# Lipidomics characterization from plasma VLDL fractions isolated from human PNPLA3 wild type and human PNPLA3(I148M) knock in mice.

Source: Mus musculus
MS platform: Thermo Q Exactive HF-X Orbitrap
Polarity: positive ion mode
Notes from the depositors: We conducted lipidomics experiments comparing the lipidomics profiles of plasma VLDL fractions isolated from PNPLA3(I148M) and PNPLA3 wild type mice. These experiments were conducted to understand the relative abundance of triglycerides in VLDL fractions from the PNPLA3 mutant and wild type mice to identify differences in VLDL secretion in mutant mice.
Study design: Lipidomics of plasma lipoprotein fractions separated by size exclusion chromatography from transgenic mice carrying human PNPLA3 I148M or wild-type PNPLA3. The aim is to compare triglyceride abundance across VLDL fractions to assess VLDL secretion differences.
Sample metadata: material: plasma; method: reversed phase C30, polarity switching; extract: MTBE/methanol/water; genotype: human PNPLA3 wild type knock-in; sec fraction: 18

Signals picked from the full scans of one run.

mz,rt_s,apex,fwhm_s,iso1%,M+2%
297.1920,1456,1.2e5,11,-,-
283.2243,1457,3.7e5,145,-,-
327.1777,1457,2.1e5,94,-,-
547.2891,1457,1.9e5,21,-,-
343.2343,1457,1.4e5,10,-,-
349.2344,1457,1.3e5,11,-,-
224.9079,1458,1.7e5,31,-,-
236.1605,1458,1.5e5,6,-,-
537.5059,1458,1.3e5,12,-,-
294.2279,1458,1.1e5,5,-,-
761.6702,1459,3.0e5,146,-,-
1071.9400,1459,1.7e5,11,-,-
357.1520,1459,1.7e5,16,-,-
1155.1551,1460,1.8e5,36,-,-
278.2689,1460,1.7e5,58,-,-
477.4786,1460,1.6e5,19,-,-
257.1360,1460,1.4e5,25,-,-
735.6383,1461,2.0e5,45,-,-
440.3135,1461,1.4e5,8,-,-
425.2872,1462,2.1e5,39,-,-
313.9963,1462,1.9e5,18,-,-
216.1456,1462,1.3e5,9,-,-
378.3209,1463,1.7e5,8,-,-
275.1466,1463,1.5e5,15,-,-
210.0985,1464,1.9e5,69,-,-
320.2559,1464,1.8e5,13,-,-
584.4738,1464,1.4e5,15,-,-
989.8626,1465,2.7e5,139,-,-
287.1466,1465,2.7e5,147,-,-
335.2189,1465,1.7e5,49,-,-
263.1866,1465,1.6e5,11,-,-
360.3236,1466,2.5e5,83,-,-
255.2179,1466,2.0e5,69,-,-
210.0851,1466,1.9e5,37,-,-
229.1048,1466,1.8e5,59,-,-
638.6280,1466,1.6e5,25,-,-
249.0959,1466,1.5e5,10,-,-
238.1913,1466,1.4e5,11,-,-
302.2337,1466,1.4e5,7,-,-
213.1097,1466,5.0e5,157,-,-
219.0858,1466,2.7e5,66,-,-
311.1827,1466,2.6e5,93,-,-
341.1569,1466,1.8e5,97,-,-
209.1649,1466,1.8e5,45,-,-
757.6932,1466,1.5e5,18,-,-
276.1568,1466,1.3e5,8,-,-
443.1830,1467,4.6e5,147,30,-
219.1450,1467,2.7e5,155,-,-
301.1262,1467,2.1e5,88,-,-
261.1962,1467,2.0e5,19,-,-
669.6288,1467,1.6e5,9,-,-
725.6881,1467,1.6e5,28,-,-
216.1594,1467,1.4e5,12,-,-
522.5085,1467,1.4e5,10,-,-
674.6195,1467,1.2e5,11,-,-
361.2330,1468,1.8e5,35,-,-
325.2599,1468,1.2e5,10,-,-
299.1097,1469,4.3e5,158,-,-
524.3675,1469,1.8e5,17,-,-
496.3849,1469,1.8e5,17,-,-
1077.1619,1470,1.4e5,13,-,-
277.2020,1471,1.5e5,29,-,-
480.3912,1471,1.2e5,7,-,-
600.4687,1472,1.6e5,10,-,-
309.1536,1472,1.5e5,11,-,-
335.9781,1472,1.4e5,10,-,-
365.1549,1472,1.2e5,9,-,-
740.7012,1473,2.3e5,108,-,-
658.5108,1473,1.9e5,84,-,-
1071.9389,1473,1.6e5,10,-,-
668.6179,1474,2.2e5,32,-,-
222.1348,1474,2.1e5,25,-,-
381.3403,1474,1.9e5,6,-,-
966.0404,1474,1.8e5,18,-,-
214.1802,1474,1.8e5,30,-,-
475.3935,1474,1.5e5,17,-,-
322.2719,1474,1.2e5,8,-,-
305.1574,1474,1.1e5,5,-,-
563.5336,1475,1.6e5,19,-,-
499.4041,1475,1.5e5,6,-,-
211.1441,1476,1.7e5,9,-,-
533.5410,1476,1.6e5,20,-,-
263.1866,1477,1.7e5,31,-,-
208.1696,1477,1.3e5,10,-,-
740.5778,1478,2.6e5,146,-,-
294.1551,1478,2.0e5,61,-,-
407.3348,1478,2.0e5,16,-,-
267.1435,1478,1.8e5,15,-,-
547.2889,1479,1.8e5,29,-,-
791.6899,1479,1.5e5,19,-,-
716.6313,1479,1.3e5,7,-,-
257.1359,1480,2.0e5,24,-,-
271.1764,1480,1.8e5,38,-,-
293.1969,1480,1.6e5,23,-,-
739.7044,1480,1.3e5,4,-,-
814.7151,1480,2.7e5,144,-,-
509.4749,1480,2.0e5,12,-,-
384.3472,1480,1.9e5,77,-,-
249.1329,1480,1.9e5,24,-,-
354.2850,1480,1.8e5,14,-,-
408.3322,1480,1.8e5,5,-,-
270.1559,1480,1.6e5,29,-,-
288.1301,1480,1.5e5,18,-,-
259.1517,1480,1.5e5,6,-,-
798.7204,1480,1.5e5,6,-,-
273.1312,1480,1.3e5,8,-,-
392.3134,1481,5.0e5,148,-,-
498.4002,1481,4.7e5,243,-,-
351.3298,1481,2.2e5,51,-,-
277.2020,1481,1.7e5,7,-,-
222.1712,1481,1.6e5,16,-,-
295.1512,1481,1.6e5,9,-,-
353.2295,1481,1.2e5,7,-,-
351.2138,1481,1.1e5,5,-,-
281.1722,1482,1.9e5,25,-,-
252.1811,1482,1.7e5,59,-,-
584.4740,1483,1.5e5,5,-,-
246.1202,1484,2.1e5,63,-,-
293.2085,1484,1.9e5,24,-,-
440.3140,1484,1.8e5,37,-,-
339.2140,1484,1.5e5,11,-,-
357.1519,1484,1.4e5,10,-,-
453.3252,1484,1.3e5,15,-,-
304.1210,1485,1.9e5,75,-,-
279.1574,1485,1.5e5,19,-,-
367.1710,1485,1.5e5,21,-,-
552.2446,1485,1.4e5,8,-,-
689.6437,1485,1.4e5,15,-,-
313.1983,1486,2.1e5,59,-,-
477.4783,1486,1.7e5,17,-,-
245.1361,1487,2.0e5,31,-,-
216.1456,1487,1.6e5,12,-,-
483.2720,1487,2.4e5,142,-,-
235.1177,1487,1.8e5,18,-,-
224.9099,1487,1.8e5,8,-,-
770.6894,1488,3.6e5,133,-,-
719.6505,1488,2.2e5,29,-,-
432.2382,1488,2.2e5,81,-,-
218.1081,1488,2.2e5,52,-,-
830.7101,1488,1.8e5,61,72,-
499.4038,1488,1.5e5,7,-,-
638.6276,1488,1.3e5,9,-,-
688.6398,1489,5.2e5,146,-,-
517.2566,1489,4.9e5,146,-,-
340.3323,1489,2.0e5,151,-,-
725.6879,1489,1.9e5,35,-,-
937.0057,1489,1.8e5,29,-,-
329.1570,1489,1.7e5,20,-,-
430.3642,1489,1.6e5,12,-,-
216.1595,1489,1.4e5,9,-,-
325.2597,1489,1.2e5,5,-,-
743.6777,1490,1.9e5,29,-,-
364.3421,1491,3.6e5,243,-,-
1070.0573,1491,3.6e5,194,-,-
717.6141,1491,2.8e5,52,-,-
751.6329,1491,2.6e5,147,-,-
321.2643,1491,1.7e5,33,-,-
475.3936,1491,1.6e5,16,-,-
986.8899,1492,3.7e5,134,-,-
518.2601,1492,2.2e5,73,-,-
744.6744,1492,2.2e5,83,-,-
765.7195,1492,1.9e5,35,-,-
205.0748,1492,1.8e5,7,-,-
1100.0950,1492,1.7e5,17,-,-
276.1569,1492,1.5e5,17,-,-
874.7861,1492,1.4e5,8,-,-
281.2335,1492,1.3e5,5,-,-
212.1395,1493,1.9e5,4,-,-
210.0985,1493,1.8e5,36,-,-
420.3319,1493,1.5e5,12,-,-
369.3508,1494,3.2e5,9,-,-
469.3933,1494,1.9e5,42,-,-
453.3980,1494,1.9e5,25,-,-
496.3847,1494,1.6e5,41,-,-
341.2298,1494,1.6e5,24,-,-
335.9781,1494,1.6e5,8,-,-
309.1304,1494,2.3e5,152,-,-
524.3675,1494,2.0e5,30,-,-
212.1758,1494,1.9e5,22,-,-
408.3322,1494,1.9e5,31,-,-
252.1085,1494,1.7e5,38,-,-
263.1114,1494,1.4e5,8,-,-
277.2021,1494,1.4e5,14,-,-
1155.1561,1495,2.2e5,23,-,-
235.1177,1495,1.8e5,7,-,-
266.2226,1495,1.7e5,10,-,-
261.1961,1495,1.7e5,21,-,-
669.6284,1495,1.5e5,7,-,-
365.1359,1496,2.9e5,118,-,-
301.1262,1496,1.8e5,30,-,-
429.3187,1496,1.8e5,17,-,-
291.2539,1496,1.6e5,41,-,-
969.8902,1496,1.6e5,14,-,-
875.7558,1496,1.6e5,31,-,-
243.1704,1496,1.5e5,10,-,-
208.1696,1496,1.3e5,9,-,-
378.3210,1497,2.0e5,29,-,-
204.1240,1497,1.8e5,22,-,-
407.3346,1497,1.7e5,20,-,-
240.1529,1497,1.2e5,13,-,-
